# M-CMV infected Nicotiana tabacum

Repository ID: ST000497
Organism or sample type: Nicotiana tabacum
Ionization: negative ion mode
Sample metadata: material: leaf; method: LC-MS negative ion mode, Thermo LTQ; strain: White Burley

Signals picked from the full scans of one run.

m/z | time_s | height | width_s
487.3 | 305 | 6.3e2 | 7
544.4 | 305 | 6.1e2 | 4
509.3 | 305 | 5.8e2 | 10
267.3 | 305 | 2.8e3 | 2
593.3 | 305 | 1.7e3 | 5
795.6 | 305 | 5.6e2 | 4
342.2 | 305 | 5.5e2 | 3
953.0 | 305 | 5.4e2 | 6
579.4 | 306 | 1.8e3 | 2
335.4 | 306 | 1.6e3 | 5
689.2 | 306 | 1.4e3 | 4
514.3 | 306 | 9.3e2 | 3
500.5 | 306 | 9.3e2 | 6
775.4 | 306 | 8.1e2 | 5
286.5 | 306 | 7.9e2 | 12
475.5 | 306 | 7.1e2 | 4
626.3 | 306 | 6.5e2 | 5
203.1 | 306 | 6.3e2 | 10
943.9 | 306 | 6.1e2 | 5
349.2 | 306 | 2.2e3 | 2
791.5 | 306 | 2.2e3 | 2
545.3 | 306 | 1.7e3 | 3
364.5 | 306 | 1.2e3 | 9
408.3 | 306 | 1.1e3 | 2
930.8 | 306 | 1.1e3 | 5
391.5 | 306 | 9.5e2 | 4
512.5 | 306 | 5.9e2 | 3
832.6 | 307 | 1.6e3 | 8
935.6 | 307 | 9.1e2 | 8
274.3 | 307 | 8.6e2 | 4
543.5 | 307 | 8.2e2 | 13
418.4 | 307 | 6.8e2 | 9
695.2 | 307 | 5.7e2 | 6
634.3 | 307 | 5.4e2 | 5
648.6 | 307 | 5.4e2 | 4
322.3 | 307 | 3.3e3 | 2
341.4 | 307 | 2.5e3 | 13
501.2 | 307 | 2.4e3 | 3
323.3 | 307 | 1.9e3 | 5
377.3 | 307 | 1.8e3 | 4
565.1 | 307 | 1.7e3 | 2
629.3 | 307 | 1.4e3 | 15
625.0 | 307 | 1.4e3 | 2
813.5 | 307 | 1.2e3 | 4
959.4 | 307 | 8.1e2 | 3
583.4 | 307 | 7.8e2 | 7
868.0 | 307 | 7.6e2 | 8
479.3 | 307 | 7.4e2 | 7
496.6 | 307 | 7.2e2 | 5
560.7 | 307 | 6.7e2 | 5
534.3 | 307 | 6.6e2 | 3
477.1 | 307 | 6.4e2 | 4
275.3 | 307 | 5.8e2 | 3
237.3 | 308 | 2.4e3 | 2
316.3 | 308 | 2.1e3 | 2
620.4 | 308 | 1.2e3 | 3
586.6 | 308 | 1.1e3 | 2
230.2 | 308 | 9.8e2 | 7
939.9 | 308 | 9.2e2 | 3
535.3 | 308 | 8.1e2 | 8
386.9 | 308 | 8.1e2 | 2
587.4 | 308 | 7.5e2 | 4
588.2 | 308 | 6.4e2 | 3
524.7 | 308 | 6.2e2 | 4
206.4 | 308 | 2.3e3 | 3
463.3 | 308 | 1.6e3 | 5
619.1 | 308 | 1.3e3 | 4
698.7 | 308 | 1.2e3 | 3
655.3 | 308 | 9.3e2 | 11
549.3 | 308 | 7.9e2 | 9
715.4 | 308 | 7.6e2 | 4
646.5 | 308 | 6.4e2 | 4
176.3 | 308 | 6.1e2 | 12
271.3 | 309 | 3.3e3 | 7
342.4 | 309 | 2.5e3 | 3
621.3 | 309 | 2.2e3 | 3
373.1 | 309 | 1.7e3 | 12
312.5 | 309 | 1.7e3 | 6
289.2 | 309 | 1.2e3 | 3
456.8 | 309 | 1.1e3 | 3
462.6 | 309 | 9.7e2 | 3
911.4 | 309 | 9.3e2 | 11
362.4 | 309 | 7.4e2 | 15
679.5 | 309 | 6.2e2 | 4
515.3 | 309 | 6.2e2 | 6
611.4 | 309 | 5.6e2 | 5
442.6 | 309 | 5.6e2 | 8
470.5 | 309 | 5.3e2 | 6
288.2 | 309 | 3.4e3 | 2
834.4 | 309 | 1.2e3 | 6
368.4 | 309 | 1.0e3 | 7
476.5 | 309 | 7.3e2 | 9
467.4 | 309 | 6.5e2 | 4
440.5 | 309 | 5.4e2 | 2
537.2 | 310 | 2.4e3 | 2
443.2 | 310 | 1.9e3 | 3
921.5 | 310 | 1.7e3 | 2
643.3 | 310 | 1.5e3 | 3
378.4 | 310 | 1.3e3 | 3
394.3 | 310 | 1.2e3 | 12
653.0 | 310 | 9.1e2 | 3
435.3 | 310 | 8.6e2 | 9
689.6 | 310 | 8.6e2 | 7
639.4 | 310 | 7.0e2 | 6
748.5 | 310 | 9.8e2 | 4
945.2 | 310 | 6.9e2 | 7
903.1 | 310 | 6.8e2 | 3
498.4 | 310 | 6.5e2 | 5
708.6 | 310 | 5.4e2 | 9
314.6 | 311 | 2.6e3 | 2
819.5 | 311 | 2.5e3 | 9
928.5 | 311 | 1.3e3 | 4
697.6 | 311 | 8.7e2 | 5
419.2 | 311 | 7.2e2 | 15
833.0 | 311 | 2.4e3 | 4
613.4 | 311 | 1.7e3 | 2
461.4 | 311 | 1.5e3 | 9
326.4 | 311 | 1.2e3 | 6
951.2 | 311 | 1.1e3 | 7
268.4 | 311 | 9.1e2 | 4
490.5 | 311 | 8.7e2 | 3
941.9 | 311 | 8.6e2 | 6
707.5 | 311 | 6.9e2 | 4
432.3 | 311 | 6.8e2 | 3
854.3 | 311 | 6.7e2 | 3
276.4 | 311 | 6.6e2 | 3
351.3 | 312 | 3.7e3 | 3
397.3 | 312 | 2.1e3 | 12
106.2 | 312 | 1.9e3 | 21
523.5 | 312 | 1.6e3 | 2
592.5 | 312 | 1.2e3 | 5
615.3 | 312 | 9.0e2 | 4
290.3 | 312 | 3.6e3 | 2
455.4 | 312 | 1.9e3 | 2
921.5 | 312 | 1.8e3 | 1
727.6 | 312 | 1.5e3 | 6
745.3 | 312 | 1.5e3 | 3
444.5 | 312 | 1.1e3 | 4
308.3 | 312 | 1.1e3 | 4
458.7 | 312 | 1.1e3 | 4
224.4 | 312 | 9.1e2 | 5
193.2 | 313 | 4.3e3 | 3
691.3 | 313 | 2.9e3 | 3
412.3 | 313 | 2.2e3 | 4
443.4 | 313 | 1.8e3 | 3
393.3 | 313 | 1.7e3 | 7
396.4 | 313 | 1.6e3 | 9
867.7 | 313 | 1.3e3 | 12
416.4 | 313 | 1.2e3 | 3
474.6 | 313 | 1.2e3 | 3
671.2 | 313 | 1.1e3 | 2
581.4 | 313 | 1.0e3 | 2
453.5 | 313 | 1.0e3 | 4
711.8 | 313 | 9.8e2 | 14
944.3 | 313 | 9.2e2 | 7
625.6 | 313 | 7.4e2 | 4
607.6 | 313 | 6.5e2 | 4
395.3 | 313 | 3.5e3 | 4
451.4 | 313 | 3.0e3 | 3
369.4 | 313 | 2.0e3 | 3
270.4 | 313 | 1.7e3 | 12
959.1 | 313 | 1.6e3 | 3
757.0 | 313 | 1.2e3 | 2
464.6 | 313 | 8.2e2 | 3
480.5 | 313 | 7.8e2 | 20
472.6 | 313 | 5.7e2 | 6
254.7 | 314 | 4.1e3 | 3
815.7 | 314 | 3.0e3 | 15
223.3 | 314 | 2.5e3 | 2
399.2 | 314 | 1.9e3 | 5
804.6 | 314 | 1.3e3 | 6
871.5 | 314 | 1.1e3 | 4
632.6 | 314 | 9.0e2 | 8
426.5 | 314 | 8.4e2 | 4
910.0 | 314 | 7.5e2 | 8
762.7 | 314 | 6.2e2 | 4
537.2 | 314 | 2.8e3 | 2
120.2 | 314 | 1.4e3 | 19
685.2 | 314 | 1.0e3 | 3
884.2 | 314 | 7.4e2 | 5
551.2 | 315 | 3.4e3 | 2
657.2 | 315 | 2.5e3 | 2
359.4 | 315 | 2.4e3 | 10
683.9 | 315 | 2.0e3 | 3
513.4 | 315 | 1.6e3 | 4
428.4 | 315 | 1.6e3 | 7
489.5 | 315 | 1.4e3 | 7
885.6 | 315 | 1.3e3 | 4
326.7 | 315 | 1.0e3 | 2
952.6 | 315 | 1.0e3 | 4
744.7 | 315 | 7.1e2 | 5
917.6 | 315 | 6.4e2 | 4
422.4 | 315 | 6.3e2 | 3
698.8 | 315 | 2.6e3 | 6
868.1 | 315 | 1.1e3 | 5
435.4 | 315 | 6.4e2 | 4
675.4 | 316 | 2.8e3 | 4
793.6 | 316 | 2.8e3 | 14
529.4 | 316 | 1.4e3 | 3
384.5 | 316 | 1.3e3 | 4
952.1 | 316 | 1.3e3 | 11
390.4 | 316 | 8.9e2 | 3
350.4 | 316 | 8.1e2 | 5
323.3 | 316 | 3.9e3 | 7
338.5 | 316 | 3.4e3 | 3
94.1 | 316 | 2.3e3 | 147
886.2 | 316 | 2.0e3 | 10
383.4 | 316 | 1.9e3 | 14
662.7 | 316 | 1.7e3 | 5
336.4 | 316 | 1.0e3 | 7
960.0 | 316 | 1.0e3 | 4
795.6 | 316 | 9.9e2 | 11
389.4 | 316 | 9.4e2 | 5
438.5 | 316 | 8.3e2 | 3
695.2 | 316 | 7.5e2 | 4
824.5 | 316 | 6.0e2 | 3
424.4 | 316 | 5.8e2 | 2
651.5 | 317 | 1.3e3 | 4
402.2 | 317 | 1.3e3 | 8
501.4 | 317 | 8.6e2 | 3
541.5 | 317 | 6.4e2 | 3
479.5 | 317 | 5.9e2 | 3
929.9 | 317 | 3.6e3 | 14
233.3 | 317 | 2.5e3 | 2
628.9 | 317 | 1.6e3 | 3
287.3 | 317 | 1.3e3 | 9
607.3 | 317 | 1.3e3 | 9
244.2 | 317 | 1.2e3 | 7
749.6 | 317 | 1.2e3 | 8
274.3 | 317 | 1.1e3 | 6
611.5 | 317 | 9.0e2 | 2
797.5 | 317 | 8.4e2 | 9
741.7 | 317 | 8.1e2 | 3
742.8 | 317 | 7.8e2 | 3
850.4 | 317 | 7.6e2 | 4
829.7 | 317 | 5.5e2 | 4
929.5 | 318 | 4.5e3 | 14
160.5 | 318 | 3.0e3 | 3
349.2 | 318 | 2.2e3 | 2
961.3 | 318 | 2.1e3 | 1
326.3 | 318 | 1.8e3 | 2
774.6 | 318 | 1.2e3 | 6
710.2 | 318 | 1.1e3 | 3
726.7 | 318 | 8.8e2 | 7
290.5 | 318 | 7.7e2 | 4
82.1 | 318 | 5.6e2 | 4
250.4 | 318 | 4.5e3 | 4
935.4 | 318 | 2.6e3 | 10
365.4 | 318 | 2.4e3 | 6
903.0 | 318 | 1.5e3 | 2
931.7 | 318 | 1.4e3 | 6
803.3 | 318 | 1.3e3 | 3
619.6 | 318 | 7.0e2 | 3
225.2 | 319 | 3.4e3 | 3
671.3 | 319 | 3.3e3 | 2
400.4 | 319 | 2.3e3 | 10
674.8 | 319 | 2.3e3 | 5
150.2 | 319 | 2.2e3 | 38
439.5 | 319 | 1.6e3 | 10
526.4 | 319 | 1.4e3 | 4
884.4 | 319 | 1.3e3 | 3
427.3 | 319 | 3.0e3 | 5
705.0 | 319 | 1.8e3 | 3
673.4 | 319 | 1.7e3 | 2
195.2 | 319 | 5.7e2 | 3
818.7 | 319 | 4.3e3 | 5
805.3 | 319 | 3.5e3 | 2
596.5 | 319 | 3.3e3 | 2
413.3 | 319 | 2.8e3 | 7
830.5 | 319 | 2.7e3 | 13
342.8 | 319 | 2.4e3 | 3
379.4 | 319 | 1.6e3 | 4
207.2 | 319 | 1.6e3 | 8
425.7 | 319 | 1.4e3 | 2
494.6 | 319 | 1.2e3 | 8
120.1 | 319 | 1.0e3 | 13
503.5 | 319 | 1.0e3 | 5
654.4 | 319 | 1.0e3 | 4
569.4 | 319 | 6.9e2 | 5
285.4 | 320 | 2.4e3 | 7
388.6 | 320 | 1.5e3 | 5
584.3 | 320 | 8.7e2 | 3
555.4 | 320 | 8.6e2 | 3
869.3 | 320 | 2.4e3 | 8
384.7 | 320 | 2.0e3 | 3
598.4 | 320 | 1.7e3 | 6
489.1 | 320 | 1.2e3 | 4
464.5 | 320 | 1.2e3 | 4
356.4 | 321 | 4.4e3 | 5
354.4 | 321 | 2.8e3 | 7
371.4 | 321 | 2.6e3 | 5
392.6 | 321 | 1.9e3 | 6
794.6 | 321 | 1.8e3 | 9
668.6 | 321 | 1.6e3 | 3
188.3 | 321 | 1.1e3 | 7
514.6 | 321 | 1.0e3 | 4
796.7 | 321 | 9.8e2 | 8
725.6 | 321 | 9.4e2 | 3
414.4 | 321 | 6.9e2 | 3
950.7 | 321 | 5.8e2 | 4
642.9 | 321 | 3.7e3 | 3
813.7 | 321 | 3.5e3 | 7
474.4 | 321 | 3.5e3 | 2
931.0 | 321 | 2.4e3 | 11
489.5 | 321 | 1.8e3 | 3
370.5 | 321 | 1.7e3 | 2
683.3 | 321 | 1.6e3 | 4
989.5 | 321 | 1.5e3 | 3
605.5 | 321 | 1.5e3 | 4
458.6 | 321 | 1.4e3 | 3
604.6 | 321 | 1.3e3 | 3
757.7 | 321 | 1.2e3 | 5
771.6 | 321 | 1.2e3 | 4
412.4 | 321 | 1.2e3 | 3
203.1 | 321 | 1.1e3 | 3
402.0 | 321 | 1.1e3 | 6
515.6 | 321 | 1.0e3 | 4
363.3 | 322 | 3.7e3 | 3
372.2 | 322 | 3.3e3 | 4
649.1 | 322 | 2.5e3 | 2
844.9 | 322 | 2.3e3 | 2
240.6 | 322 | 1.5e3 | 4
382.4 | 322 | 1.2e3 | 3
457.4 | 322 | 1.0e3 | 3
922.6 | 322 | 9.5e2 | 5
466.6 | 322 | 9.3e2 | 3
940.4 | 322 | 8.7e2 | 5
641.6 | 322 | 2.1e3 | 3
886.9 | 322 | 1.9e3 | 4
275.2 | 322 | 1.4e3 | 2
467.6 | 322 | 1.3e3 | 6
264.3 | 322 | 1.1e3 | 7
600.5 | 323 | 3.7e3 | 2
263.3 | 323 | 2.3e3 | 3
160.3 | 323 | 1.5e3 | 3
394.2 | 323 | 1.2e3 | 5
132.1 | 323 | 1.2e3 | 10
549.5 | 323 | 9.9e2 | 5
608.5 | 323 | 9.3e2 | 10
367.3 | 323 | 3.7e3 | 4
337.3 | 323 | 3.4e3 | 3
938.4 | 323 | 2.2e3 | 7
338.3 | 323 | 2.0e3 | 4
868.8 | 323 | 1.5e3 | 7
366.4 | 323 | 1.5e3 | 7
621.4 | 323 | 1.1e3 | 5
611.5 | 323 | 7.9e2 | 4
863.2 | 324 | 3.7e3 | 19
250.4 | 324 | 2.5e3 | 2
772.6 | 324 | 2.4e3 | 3
795.3 | 324 | 2.3e3 | 2
497.4 | 324 | 1.5e3 | 3
480.6 | 324 | 1.3e3 | 2
501.4 | 324 | 1.3e3 | 5
463.5 | 324 | 1.1e3 | 3
479.5 | 324 | 1.1e3 | 3
462.5 | 324 | 9.9e2 | 2
351.3 | 324 | 4.5e3 | 4
420.6 | 324 | 1.5e3 | 6
737.5 | 324 | 1.3e3 | 4
940.6 | 324 | 1.2e3 | 4
553.2 | 324 | 1.1e3 | 2
708.9 | 324 | 1.0e3 | 5
295.4 | 324 | 4.2e3 | 3
930.6 | 324 | 2.5e3 | 3
844.7 | 324 | 2.0e3 | 3
959.0 | 324 | 1.7e3 | 6
498.5 | 324 | 1.1e3 | 5
683.7 | 324 | 1.0e3 | 2
765.7 | 325 | 4.4e3 | 7
771.0 | 325 | 2.8e3 | 3
887.4 | 325 | 2.3e3 | 11
728.8 | 325 | 1.9e3 | 3
296.6 | 325 | 1.6e3 | 5
425.5 | 325 | 1.3e3 | 3
288.4 | 325 | 1.2e3 | 2
802.8 | 325 | 1.1e3 | 6
547.6 | 325 | 1.1e3 | 3
867.5 | 325 | 8.3e2 | 3
306.4 | 325 | 8.0e2 | 20
126.1 | 325 | 8.0e2 | 12
440.6 | 325 | 6.6e2 | 3
441.5 | 325 | 3.3e3 | 3
529.5 | 325 | 3.2e3 | 2
668.8 | 325 | 2.0e3 | 4
394.8 | 325 | 1.6e3 | 4
691.0 | 325 | 1.5e3 | 4
169.2 | 325 | 1.5e3 | 8
563.6 | 325 | 8.9e2 | 10
764.6 | 326 | 2.9e3 | 2
286.4 | 326 | 2.7e3 | 1
691.5 | 326 | 2.2e3 | 7
896.2 | 326 | 1.8e3 | 4
724.5 | 326 | 1.6e3 | 6
650.9 | 326 | 1.6e3 | 5
767.7 | 326 | 1.3e3 | 14
710.8 | 326 | 1.2e3 | 6
424.9 | 326 | 1.1e3 | 5
670.7 | 326 | 3.1e3 | 3
109.0 | 326 | 2.9e3 | 185
